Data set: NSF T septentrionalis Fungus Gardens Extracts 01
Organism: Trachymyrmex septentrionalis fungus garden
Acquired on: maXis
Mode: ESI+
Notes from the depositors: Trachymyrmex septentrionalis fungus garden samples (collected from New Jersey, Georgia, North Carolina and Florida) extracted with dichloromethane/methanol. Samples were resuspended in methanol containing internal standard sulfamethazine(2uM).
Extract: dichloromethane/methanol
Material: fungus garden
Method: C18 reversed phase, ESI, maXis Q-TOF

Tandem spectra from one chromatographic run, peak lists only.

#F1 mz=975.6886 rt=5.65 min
187.1493 (31), 207.1757 (38), 221.1481 (21), 313.2497 (20), 397.3425 (23), 407.3308 (38), 435.3216 (38), 437.0610 (18), 451.3248 (32), 453.3392 (100), 454.3344 (21), 469.3294 (61), 487.3408 (80), 488.3633 (20), 489.3494 (19), 504.8349 (24), 581.3911 (18), 608.2496 (20)

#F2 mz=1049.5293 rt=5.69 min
208.1848 (3), 229.1663 (4), 233.1933 (4), 243.1741 (4), 299.1833 (3), 335.1989 (4), 452.3209 (5), 465.2144 (3), 520.7266 (3), 547.6642 (3), 567.3232 (3), 627.7932 (4), 711.4559 (4), 766.3292 (3), 810.4419 (3), 922.0040 (4), 1015.6044 (4), 1049.5320 (100)

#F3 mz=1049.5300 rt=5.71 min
199.1447 (5), 207.0604 (5), 314.0648 (5), 393.3271 (5), 399.2948 (5), 435.3261 (5), 437.3478 (5), 553.3878 (7), 558.3058 (5), 607.2234 (5), 664.2001 (5), 712.4527 (5), 768.4257 (6), 882.8920 (5), 922.0197 (9), 950.1818 (5), 1047.5011 (12), 1049.5338 (100)

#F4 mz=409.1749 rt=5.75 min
170.9935 (7), 196.1377 (8), 232.0872 (5), 238.0986 (4), 247.0795 (5), 254.0891 (4), 280.1274 (6), 287.0195 (7), 315.1437 (4), 348.9644 (8), 349.0789 (5), 351.1827 (4), 353.2121 (8), 354.1469 (5), 359.0255 (3), 371.2527 (5), 375.1857 (6), 409.1754 (100)

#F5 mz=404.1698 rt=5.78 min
175.0176 (17), 188.0773 (11), 190.0821 (16), 225.1613 (15), 227.0407 (13), 230.9657 (15), 231.0805 (23), 257.1659 (15), 259.0665 (14), 270.1277 (15), 280.0698 (20), 295.1904 (11), 299.1455 (13), 314.1947 (13), 331.1390 (100), 331.7314 (11), 332.1302 (11), 385.2247 (10)

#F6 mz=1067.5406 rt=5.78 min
219.0533 (100), 245.1535 (48), 263.1611 (47), 403.2990 (44), 421.3081 (88), 423.3277 (56), 433.3012 (84), 439.3224 (37), 451.3187 (58), 452.3231 (58), 466.1716 (28), 469.3338 (33), 505.3564 (28), 533.3686 (38), 551.3691 (49), 562.7776 (25), 569.3825 (25), 571.4006 (41)

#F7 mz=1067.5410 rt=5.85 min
219.0502 (48), 245.1526 (19), 375.2644 (18), 403.3046 (25), 415.3018 (60), 416.2982 (21), 421.3068 (72), 422.3082 (23), 433.3076 (100), 434.3148 (41), 437.1894 (24), 451.3211 (90), 452.3287 (41), 469.3370 (44), 470.3337 (29), 551.3685 (38), 569.3863 (30), 887.4839 (26)

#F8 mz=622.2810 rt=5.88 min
240.1721 (20), 241.1774 (13), 241.2042 (14), 296.1614 (13), 324.0870 (12), 342.2370 (12), 347.2073 (14), 372.1753 (16), 383.2050 (17), 442.2153 (21), 443.2149 (12), 502.2350 (26), 519.2549 (14), 562.2611 (100), 563.2628 (14), 579.2524 (13), 605.2763 (15), 622.2899 (98)

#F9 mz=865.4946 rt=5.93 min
199.1528 (21), 205.1590 (29), 213.1297 (48), 223.1492 (34), 245.1521 (57), 267.1725 (23), 311.2372 (21), 375.2646 (22), 403.3042 (44), 415.3038 (33), 416.2985 (28), 421.3059 (29), 422.3140 (22), 433.3102 (100), 434.3139 (41), 451.3179 (79), 452.3195 (27), 469.3280 (27)

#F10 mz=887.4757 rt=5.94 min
178.1631 (11), 212.1679 (10), 245.1639 (10), 322.0602 (10), 345.2425 (11), 436.1806 (14), 529.3557 (11), 542.3130 (10), 572.2604 (10), 587.7147 (10), 628.7633 (12), 641.2436 (11), 698.0027 (10), 711.4521 (30), 712.4397 (13), 856.5294 (10), 859.4094 (11), 887.4751 (100)

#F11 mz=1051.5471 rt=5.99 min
203.1825 (20), 227.1442 (36), 245.1553 (79), 246.1573 (22), 263.1586 (36), 335.2360 (19), 374.2628 (22), 405.3173 (41), 406.3096 (20), 417.3180 (73), 435.3220 (100), 436.3349 (48), 453.3376 (19), 493.3247 (19), 535.3753 (32), 537.3812 (21), 734.8519 (24), 793.3423 (19)

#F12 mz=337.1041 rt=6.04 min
177.1290 (13), 186.9273 (17), 187.1469 (11), 193.1216 (18), 209.1566 (18), 211.1493 (13), 253.1865 (14), 254.1196 (17), 256.2652 (14), 267.0521 (14), 271.2076 (15), 291.0966 (14), 303.0695 (16), 303.1136 (13), 319.2428 (24), 321.2106 (12), 335.1811 (12), 337.1072 (100)

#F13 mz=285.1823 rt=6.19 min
181.0504 (100), 183.0857 (10), 192.0740 (6), 195.1126 (14), 210.1054 (13), 211.0245 (10), 224.1561 (10), 229.0082 (16), 241.7310 (7), 259.0979 (15)

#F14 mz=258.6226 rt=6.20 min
172.1230 (73), 203.0985 (50), 228.9786 (66), 241.1065 (63), 243.1185 (46), 256.2612 (100), 256.2926 (50), 257.1039 (25)

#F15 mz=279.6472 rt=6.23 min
161.0570 (20), 178.0090 (12), 181.0257 (40), 184.0741 (38), 185.0749 (17), 192.1162 (21), 195.1170 (12), 210.0869 (29), 211.0933 (15), 221.1170 (17), 236.2403 (20), 240.0295 (16), 240.1030 (100), 241.0780 (13), 252.1365 (14), 267.1236 (12), 267.1760 (12), 271.1401 (13)

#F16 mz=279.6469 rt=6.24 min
181.0237 (32), 184.0719 (70), 189.1629 (14), 203.1423 (12), 204.0479 (11), 209.0524 (11), 210.9507 (12), 221.1363 (14), 228.9777 (19), 238.2472 (13), 240.0985 (100), 240.2662 (16), 241.1014 (25), 242.0977 (11), 246.9976 (14), 261.2200 (14), 267.1432 (11), 277.2279 (15)

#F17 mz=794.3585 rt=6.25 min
184.0775 (17), 185.1343 (10), 193.0973 (9), 282.0423 (12), 292.2038 (10), 337.2266 (12), 436.6975 (9), 481.3248 (14), 482.3355 (11), 484.2530 (9), 498.2818 (11), 528.2301 (9), 563.4844 (12), 567.8163 (9), 614.2887 (10), 734.3370 (26), 735.3262 (15), 794.3608 (100)

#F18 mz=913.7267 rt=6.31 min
189.1655 (12), 191.1774 (19), 191.2387 (5), 192.1807 (5), 203.1813 (43), 204.1858 (7), 207.1783 (5), 217.1935 (7), 221.1921 (6), 249.1830 (31), 393.3512 (8), 394.3617 (7), 411.3611 (100), 412.3642 (15), 439.3568 (99), 440.3577 (27), 480.7024 (6), 665.3132 (5)

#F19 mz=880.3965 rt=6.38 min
206.9500 (9), 249.1835 (6), 378.2413 (11), 384.2264 (6), 393.2433 (7), 419.3454 (8), 435.3264 (7), 436.2111 (8), 457.2881 (7), 480.2810 (7), 513.8954 (9), 530.8085 (6), 531.3341 (9), 657.8221 (6), 669.3763 (6), 761.3555 (11), 820.3828 (25), 880.3942 (100)

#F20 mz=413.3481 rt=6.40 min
175.1175 (30), 179.0824 (11), 198.0966 (15), 201.1605 (16), 222.1351 (12), 248.1567 (13), 262.9346 (13), 271.2094 (12), 279.2212 (20), 310.3165 (20), 321.1425 (13), 348.6525 (14), 353.3171 (14), 354.3027 (68), 381.2392 (20), 396.3215 (88), 397.3186 (11), 413.3452 (100)

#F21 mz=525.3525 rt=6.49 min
220.1267 (12), 230.1974 (10), 273.1718 (9), 299.1646 (10), 311.0836 (10), 333.1972 (10), 335.1791 (9), 357.1475 (10), 398.2448 (13), 414.6887 (10), 439.7337 (11), 481.3173 (10), 481.3679 (10), 493.3263 (36), 494.3209 (12), 499.3324 (12), 523.2908 (12), 525.3527 (100)

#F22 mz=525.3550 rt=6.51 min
215.1119 (18), 285.2372 (9), 288.1908 (9), 299.1211 (9), 311.2499 (11), 320.0554 (11), 322.8444 (9), 353.1245 (9), 421.3544 (9), 459.2720 (10), 467.2619 (10), 474.4731 (10), 493.3263 (15), 494.3138 (11), 509.2753 (13), 511.3381 (14), 522.3528 (10), 525.3539 (100)

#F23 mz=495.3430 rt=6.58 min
177.1239 (15), 184.0737 (70), 190.1797 (25), 201.1311 (15), 227.1068 (17), 231.2168 (20), 269.2475 (15), 273.1484 (18), 290.2078 (15), 295.1303 (18), 313.1970 (15), 321.0388 (16), 451.3592 (24), 452.3689 (21), 460.8141 (20), 478.3345 (20), 493.3424 (31), 495.3369 (100)

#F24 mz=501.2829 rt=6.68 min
169.0892 (24), 180.0704 (19), 187.0354 (36), 213.1193 (21), 223.1517 (16), 243.2090 (21), 249.1109 (15), 268.2097 (18), 269.2288 (20), 277.1605 (23), 302.1828 (19), 305.2072 (48), 306.2130 (35), 337.2387 (38), 467.3337 (19), 469.2551 (100), 470.2552 (48), 471.3408 (28)

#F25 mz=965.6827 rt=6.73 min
451.3487 (4), 471.3473 (4), 472.3450 (3), 491.3001 (2), 493.3329 (17), 494.3324 (6), 495.3430 (100), 496.3467 (31), 497.3419 (4), 511.3399 (2), 513.3516 (9), 729.0184 (2)

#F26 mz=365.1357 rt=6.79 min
180.1407 (9), 203.1761 (8), 233.0742 (8), 241.1912 (10), 243.0944 (24), 331.2207 (11), 351.1739 (11), 365.1361 (100)

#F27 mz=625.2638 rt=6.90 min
236.1669 (19), 239.1783 (21), 245.0889 (21), 365.1328 (32), 537.2131 (20), 552.2312 (77), 553.2551 (35), 564.2482 (26), 565.2368 (25), 579.2612 (43), 581.2786 (87), 582.2733 (30), 605.2448 (21), 606.3700 (19), 608.2490 (24), 622.0200 (53), 623.2487 (30), 625.2715 (100)

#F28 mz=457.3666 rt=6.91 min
187.1460 (17), 189.1625 (25), 191.1831 (15), 203.1802 (16), 205.1558 (11), 215.1822 (42), 235.1710 (19), 241.1922 (16), 259.1690 (13), 261.1842 (11), 269.1899 (13), 273.1940 (12), 301.2161 (11), 303.2267 (22), 361.2878 (11), 395.3335 (16), 439.3536 (17), 457.3710 (100)

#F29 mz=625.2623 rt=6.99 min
503.2465 (10), 519.2407 (11), 529.2172 (17), 537.2421 (9), 547.2268 (15), 563.2291 (15), 564.2294 (9), 566.2563 (10), 575.2291 (29), 576.2241 (13), 589.2426 (28), 590.2591 (9), 597.2775 (10), 607.2586 (95), 608.2419 (18), 622.0312 (15), 623.2441 (16), 625.2598 (100)

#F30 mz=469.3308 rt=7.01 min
173.1369 (35), 175.1452 (24), 191.1433 (26), 217.1606 (31), 236.1669 (22), 239.1810 (26), 243.1785 (28), 257.2245 (24), 293.2302 (26), 297.2255 (27), 341.2457 (23), 342.2164 (26), 403.3055 (44), 405.3134 (38), 421.2943 (26), 423.3272 (30), 467.3151 (44), 469.3362 (100)

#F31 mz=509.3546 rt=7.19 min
205.1662 (6), 229.1579 (7), 232.9757 (7), 239.1324 (7), 269.7854 (9), 271.0804 (7), 279.1185 (7), 327.0813 (9), 395.1786 (6), 427.3572 (7), 428.9827 (10), 449.0312 (8), 466.3153 (9), 472.2651 (9), 477.2933 (6), 493.3150 (6), 500.2968 (6), 507.3304 (100)

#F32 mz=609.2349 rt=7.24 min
291.2967 (12), 375.1997 (12), 477.1854 (23), 478.1956 (17), 494.2613 (12), 504.2209 (31), 515.2093 (18), 519.2025 (14), 533.2271 (24), 536.2016 (20), 537.2590 (27), 549.2151 (100), 550.2205 (50), 565.2399 (17), 591.2368 (20), 593.2339 (29), 594.2368 (14), 609.2357 (83)

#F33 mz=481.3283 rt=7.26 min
189.0873 (15), 191.1073 (9), 211.1491 (11), 222.1467 (10), 255.1534 (8), 261.1472 (6), 288.2599 (7), 295.1875 (12), 336.1937 (8), 360.3217 (8), 436.8180 (8), 437.3242 (7), 437.5105 (6), 440.3169 (8), 446.3613 (6), 479.2722 (7), 479.3475 (7), 481.3228 (100)

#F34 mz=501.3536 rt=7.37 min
183.1162 (12), 199.1465 (13), 202.1703 (16), 207.1068 (13), 211.0969 (18), 257.1423 (14), 319.0135 (26), 323.2558 (16), 335.2199 (16), 354.2542 (18), 379.3018 (12), 425.2283 (12), 467.3787 (13), 483.3561 (18), 498.4966 (17), 499.3303 (24), 499.3709 (19), 501.3525 (100)

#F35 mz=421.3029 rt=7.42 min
181.0485 (8), 199.0614 (6), 204.0467 (8), 223.2120 (9), 237.1675 (8), 241.0890 (8), 245.1900 (6), 251.1853 (6), 260.0597 (9), 270.2423 (6), 279.1529 (13), 284.1002 (11), 295.2342 (9), 313.0973 (7), 367.1788 (6), 391.2703 (7), 404.2984 (6), 421.3048 (100)

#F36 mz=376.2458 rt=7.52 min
191.0903 (11), 204.1004 (21), 235.0931 (10), 239.1796 (10), 243.9561 (10), 264.1205 (30), 264.7734 (11), 265.1321 (10), 280.0913 (10), 289.2404 (7), 316.2305 (62), 317.2273 (6), 327.3384 (8), 329.1980 (9), 337.2045 (7), 359.2018 (15), 374.3452 (30), 376.2430 (100)

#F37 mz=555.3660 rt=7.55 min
195.1182 (5), 227.0203 (4), 259.1674 (3), 305.1485 (4), 306.8702 (3), 311.1536 (5), 344.2139 (4), 375.3059 (6), 453.2907 (4), 454.3229 (4), 493.2898 (7), 522.2946 (4), 529.3676 (5), 537.3558 (6), 538.3699 (4), 552.4832 (4), 553.3385 (11), 555.3640 (100)

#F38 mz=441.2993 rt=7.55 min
173.1068 (52), 193.1272 (55), 196.1205 (79), 199.1094 (51), 205.0859 (80), 206.0858 (51), 217.2014 (57), 229.1958 (100), 239.1426 (60), 250.1281 (76), 271.2078 (98), 273.2519 (59), 284.1708 (52), 337.2138 (63), 339.2295 (76), 346.2652 (56), 348.2419 (51), 415.0394 (58)

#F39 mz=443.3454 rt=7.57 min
173.0607 (87), 179.1375 (48), 193.1237 (50), 205.0868 (100), 213.1662 (55), 223.1499 (47), 235.1722 (51), 239.1804 (48), 241.1955 (47), 244.1542 (63), 245.2217 (49), 279.1764 (61), 285.3227 (55), 289.2543 (56), 323.1910 (47), 354.6642 (65), 364.3437 (54), 383.2479 (51)

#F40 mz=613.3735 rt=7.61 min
199.1296 (12), 277.1771 (15), 287.2343 (13), 313.2639 (11), 343.1864 (11), 373.2052 (12), 433.3040 (21), 434.3103 (12), 536.2419 (12), 547.3252 (11), 550.2504 (19), 551.1940 (18), 567.2516 (16), 568.2640 (15), 569.3089 (14), 593.2345 (17), 611.2528 (14), 613.3646 (100)

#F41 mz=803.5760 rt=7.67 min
185.0885 (8), 203.1058 (9), 209.1134 (8), 221.1137 (100), 222.1219 (10), 288.1377 (10), 305.0887 (8), 346.2442 (8), 347.2526 (9), 349.2311 (8), 367.2149 (7), 410.2039 (8), 491.3720 (9), 509.4441 (7), 559.3940 (8), 565.3416 (8), 596.4730 (8), 621.4916 (7)

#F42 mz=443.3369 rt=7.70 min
178.1745 (16), 185.1271 (14), 189.1608 (14), 191.1429 (13), 193.1096 (13), 194.1093 (12), 202.1676 (14), 211.0632 (13), 212.1555 (12), 283.1992 (12), 285.1876 (12), 337.2164 (13), 342.1524 (14), 363.3040 (13), 382.3241 (12), 385.2781 (22), 399.3346 (15), 443.3310 (100)

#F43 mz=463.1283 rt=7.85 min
185.1319 (14), 194.1183 (13), 215.0737 (16), 223.0597 (26), 225.0414 (100), 226.0436 (14), 238.1622 (16), 250.9642 (13), 281.0482 (37), 285.0205 (18), 299.0594 (65), 300.0616 (23), 303.0683 (24), 309.2821 (13), 365.0020 (15), 369.2738 (21), 425.3121 (12), 443.3074 (12)

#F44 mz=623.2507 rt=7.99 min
235.1737 (16), 491.2134 (35), 492.2179 (19), 493.2162 (26), 535.3700 (17), 536.2421 (100), 537.2460 (30), 538.2510 (27), 547.2403 (27), 552.2679 (37), 563.2277 (27), 563.2581 (34), 564.2626 (18), 565.2844 (30), 605.2325 (22), 607.2500 (31), 621.2943 (20), 623.2532 (98)

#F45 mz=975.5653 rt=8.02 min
279.2354 (5), 295.2097 (6), 308.2187 (6), 338.0732 (6), 375.1367 (7), 417.2583 (6), 450.1318 (5), 481.2904 (8), 483.2919 (6), 485.2714 (9), 495.2890 (6), 522.3170 (8), 682.3680 (5), 950.4479 (5), 971.5689 (7), 973.4666 (6), 973.5885 (6), 975.5641 (100)

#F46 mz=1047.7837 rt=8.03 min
201.1617 (4), 358.2108 (4), 361.1667 (3), 410.1926 (3), 411.3633 (100), 412.3705 (28), 429.3748 (18), 475.2022 (4), 499.5450 (5), 520.3532 (3), 533.3387 (4), 536.2917 (5), 591.4216 (13), 593.4333 (6), 607.2651 (5), 609.2637 (3), 625.2679 (5), 991.5730 (4)

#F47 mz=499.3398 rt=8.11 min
187.1113 (8), 189.1445 (7), 195.0761 (6), 229.1978 (7), 235.0993 (10), 276.1313 (10), 347.1240 (6), 352.2409 (7), 359.2096 (7), 378.2935 (7), 419.3443 (7), 457.3445 (8), 464.2888 (6), 479.3446 (6), 487.2076 (8), 496.3356 (11), 497.2957 (9), 499.3411 (100)

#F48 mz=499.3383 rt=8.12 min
177.0885 (4), 184.1203 (5), 189.0938 (4), 199.0976 (4), 207.1304 (4), 211.0535 (4), 211.9773 (5), 297.2196 (4), 311.2862 (5), 361.3063 (4), 369.2556 (6), 465.3331 (8), 466.2591 (4), 478.3392 (5), 481.3222 (7), 497.2982 (4), 497.3591 (9), 499.3390 (100)

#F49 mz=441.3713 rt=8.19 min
187.1481 (23), 189.1644 (41), 190.1687 (20), 191.1805 (64), 199.1508 (21), 201.1635 (28), 203.1794 (100), 204.1812 (18), 215.1800 (88), 217.1953 (25), 227.1789 (23), 229.1948 (23), 231.2096 (19), 233.1979 (17), 283.2383 (15), 351.3192 (16), 423.3644 (61), 441.3685 (65)

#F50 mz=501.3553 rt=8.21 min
177.1343 (12), 181.1121 (17), 183.1267 (10), 189.0936 (11), 193.1595 (15), 208.1267 (12), 233.1038 (10), 249.1190 (10), 253.1728 (25), 265.1748 (10), 299.2018 (11), 325.2361 (17), 326.2534 (16), 339.2046 (10), 409.2676 (10), 439.3205 (10), 481.3306 (12), 501.3565 (100)

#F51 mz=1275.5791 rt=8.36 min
184.0724 (10), 569.3671 (7), 575.4944 (12), 593.2728 (36), 594.2790 (24), 598.1418 (7), 607.2585 (9), 615.2537 (9), 637.2623 (26), 638.2676 (25), 639.2805 (100), 640.2901 (70), 641.2917 (8), 679.4634 (8), 683.2622 (11), 737.4157 (7), 804.5494 (16), 805.5416 (21)

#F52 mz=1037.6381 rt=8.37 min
233.1524 (2), 312.0335 (2), 341.1650 (2), 363.2040 (2), 419.3099 (2), 459.2729 (3), 535.3981 (3), 539.2375 (2), 553.3857 (3), 593.2737 (100), 594.2770 (43), 595.2817 (15), 600.5095 (2), 610.2736 (2), 637.9246 (2), 677.2414 (3), 751.5251 (2), 978.5712 (3)

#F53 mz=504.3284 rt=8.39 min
190.1254 (10), 191.1099 (9), 209.1232 (8), 218.1152 (10), 220.1757 (8), 254.1355 (20), 304.2747 (8), 305.1735 (14), 331.3392 (20), 332.1806 (44), 388.2523 (13), 392.2041 (59), 444.3083 (37), 445.3073 (17), 484.4102 (9), 502.2995 (8), 502.3368 (10), 504.3253 (100)

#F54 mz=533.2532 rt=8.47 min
197.1148 (2), 215.1417 (2), 218.1347 (2), 243.1524 (3), 269.2282 (2), 313.2034 (2), 332.2221 (3), 353.2805 (2), 461.2619 (2), 463.2872 (3), 474.2399 (7), 475.2357 (2), 490.2421 (2), 498.2883 (2), 505.2569 (7), 531.3568 (3), 531.3918 (2), 533.2550 (100)

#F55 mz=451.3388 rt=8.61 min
180.1534 (9), 185.1316 (11), 205.1886 (17), 217.1994 (7), 235.1735 (7), 247.1284 (7), 267.1849 (11), 310.3116 (8), 340.8818 (7), 367.2774 (8), 373.3253 (7), 384.2941 (9), 387.2256 (8), 391.3235 (7), 401.3394 (10), 404.3017 (8), 449.4911 (12), 451.3386 (100)

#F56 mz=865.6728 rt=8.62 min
437.3224 (21), 438.3251 (6), 451.3386 (100), 452.3411 (27), 453.3420 (5)

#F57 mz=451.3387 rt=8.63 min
185.1321 (7), 189.1637 (7), 210.1092 (4), 214.1358 (4), 229.1579 (4), 239.1755 (4), 243.2214 (5), 255.2053 (6), 287.1673 (4), 293.3143 (6), 300.2864 (4), 307.2362 (4), 309.2362 (4), 321.2305 (4), 357.2523 (4), 391.3152 (4), 449.2863 (4), 451.3391 (100)

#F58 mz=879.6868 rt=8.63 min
437.3198 (2), 451.3391 (100), 452.3429 (24), 453.3486 (4), 465.3535 (17), 466.3596 (4)

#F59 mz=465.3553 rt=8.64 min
174.1583 (15), 191.1080 (25), 213.1627 (14), 225.0629 (14), 232.1335 (59), 250.1461 (29), 252.1467 (26), 253.1419 (16), 261.1046 (17), 265.1728 (17), 273.1558 (13), 292.1867 (19), 295.1431 (14), 306.1972 (16), 353.2455 (15), 405.3361 (32), 463.3945 (20), 465.3561 (100)

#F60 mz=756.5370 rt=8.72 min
184.0741 (100), 245.2181 (7), 263.2357 (7), 272.2601 (16), 274.2528 (15), 290.2512 (14), 292.2542 (9), 313.2835 (7), 317.2474 (13), 337.2720 (7), 350.2671 (9), 362.3076 (8), 436.3347 (7), 546.5002 (8), 575.5038 (26), 597.4863 (58), 598.4913 (32), 599.5004 (7)

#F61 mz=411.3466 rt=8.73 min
175.1495 (22), 191.1109 (18), 201.1667 (23), 202.1649 (17), 213.1459 (15), 213.1663 (15), 215.1780 (25), 227.1404 (20), 266.2063 (17), 287.2844 (15), 315.3058 (22), 327.2420 (15), 337.2088 (24), 338.2235 (14), 355.3326 (16), 363.3040 (19), 392.3301 (17), 395.3638 (100)

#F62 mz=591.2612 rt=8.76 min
193.0854 (4), 197.1355 (3), 199.0967 (3), 221.1547 (3), 294.1667 (3), 295.1089 (3), 316.1571 (3), 337.2893 (3), 365.2466 (3), 479.2635 (3), 505.2222 (4), 531.2370 (6), 531.3706 (4), 532.2462 (4), 533.2598 (9), 559.2299 (4), 576.5362 (3), 591.2604 (100)

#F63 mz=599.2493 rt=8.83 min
179.0932 (8), 194.1855 (7), 215.0966 (7), 337.2491 (7), 481.2279 (83), 482.2239 (18), 482.8220 (7), 507.1998 (10), 508.2141 (7), 512.2343 (14), 513.2545 (8), 535.2050 (8), 536.1993 (17), 539.2234 (27), 540.2321 (15), 567.2241 (47), 568.2267 (18), 599.2483 (100)

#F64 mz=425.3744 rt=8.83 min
175.1826 (44), 177.1656 (54), 187.1489 (88), 189.1655 (100), 192.1836 (49), 195.1163 (44), 203.1747 (48), 213.1628 (67), 215.1816 (57), 219.1173 (50), 225.1687 (62), 229.1966 (60), 241.1968 (61), 243.1717 (43), 273.2236 (64), 391.3333 (57), 393.2976 (42), 409.3383 (63)

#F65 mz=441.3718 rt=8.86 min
175.1429 (13), 189.1224 (19), 189.1597 (11), 191.1864 (14), 201.1619 (26), 203.1776 (16), 204.1848 (12), 208.1838 (12), 213.1617 (22), 228.1837 (11), 229.1523 (12), 231.2152 (21), 310.1174 (11), 340.2831 (11), 381.3291 (12), 405.3460 (12), 439.4617 (15), 441.3691 (100)

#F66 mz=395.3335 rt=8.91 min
181.1022 (34), 195.1137 (41), 196.1245 (37), 197.1320 (33), 199.1559 (65), 211.1503 (83), 212.1513 (28), 213.1646 (48), 225.1647 (100), 237.1626 (26), 239.1771 (36), 251.1796 (81), 252.1936 (24), 253.1926 (67), 293.2263 (32), 294.2310 (28), 307.2414 (23), 376.3096 (26)

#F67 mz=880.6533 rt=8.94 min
377.3198 (4), 378.3212 (7), 379.3240 (7), 451.3201 (100), 451.3721 (28), 452.3252 (38), 453.3265 (7), 469.3280 (7), 470.3345 (2)

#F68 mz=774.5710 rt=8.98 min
184.0732 (100), 185.0780 (15), 251.2496 (11), 252.2390 (13), 268.2649 (11), 274.2538 (17), 275.2348 (14), 278.2482 (13), 286.2759 (24), 290.2532 (16), 291.2382 (12), 300.2841 (15), 308.2576 (24), 382.3355 (11), 441.3821 (19), 576.4999 (12), 599.4926 (15), 771.5369 (15)

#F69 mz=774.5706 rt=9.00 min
184.0724 (100), 200.1553 (17), 260.2383 (30), 268.2658 (38), 273.2192 (27), 278.2447 (20), 286.2752 (43), 290.2460 (54), 291.2496 (33), 308.2568 (19), 377.2715 (18), 406.3299 (21), 464.3822 (17), 480.3113 (17), 575.4911 (19), 599.5060 (20), 600.5176 (32), 613.4429 (44)

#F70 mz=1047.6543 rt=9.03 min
607.2906 (100), 608.2921 (39), 609.3002 (10), 629.2732 (7), 1045.6831 (2)

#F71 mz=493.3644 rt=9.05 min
177.1622 (3), 187.1499 (2), 191.1784 (3), 235.1254 (2), 241.1152 (4), 254.2034 (3), 268.2093 (2), 317.2061 (3), 343.2365 (3), 371.0633 (3), 414.3641 (2), 415.1446 (3), 432.3557 (3), 441.7941 (2), 452.4828 (3), 461.3371 (3), 463.3455 (3), 493.3653 (100)

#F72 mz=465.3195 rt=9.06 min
191.1756 (15), 197.0199 (16), 203.1888 (20), 219.0611 (11), 243.1334 (16), 248.1676 (13), 259.1563 (16), 272.0786 (16), 311.2396 (13), 389.0824 (13), 394.2249 (13), 402.3587 (18), 408.4590 (13), 412.4793 (14), 421.4220 (14), 422.3196 (14), 423.3229 (11), 465.3260 (100)

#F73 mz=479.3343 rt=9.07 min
176.1519 (12), 183.0662 (12), 193.0506 (13), 226.1609 (11), 239.1292 (20), 243.1923 (20), 258.0663 (15), 268.1622 (16), 275.1628 (13), 298.2640 (13), 311.2365 (15), 336.2325 (17), 352.2599 (12), 384.3350 (15), 419.3174 (73), 420.3123 (34), 422.3226 (15), 479.3395 (100)

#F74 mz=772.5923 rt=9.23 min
184.0739 (100), 245.2273 (11), 257.2268 (17), 265.2517 (10), 274.2510 (19), 275.2378 (34), 276.2413 (8), 280.2634 (13), 282.2757 (11), 292.2635 (46), 293.2676 (9), 300.2899 (57), 301.2949 (10), 364.3193 (9), 392.3510 (8), 574.5191 (32), 575.5215 (15), 592.5328 (15)
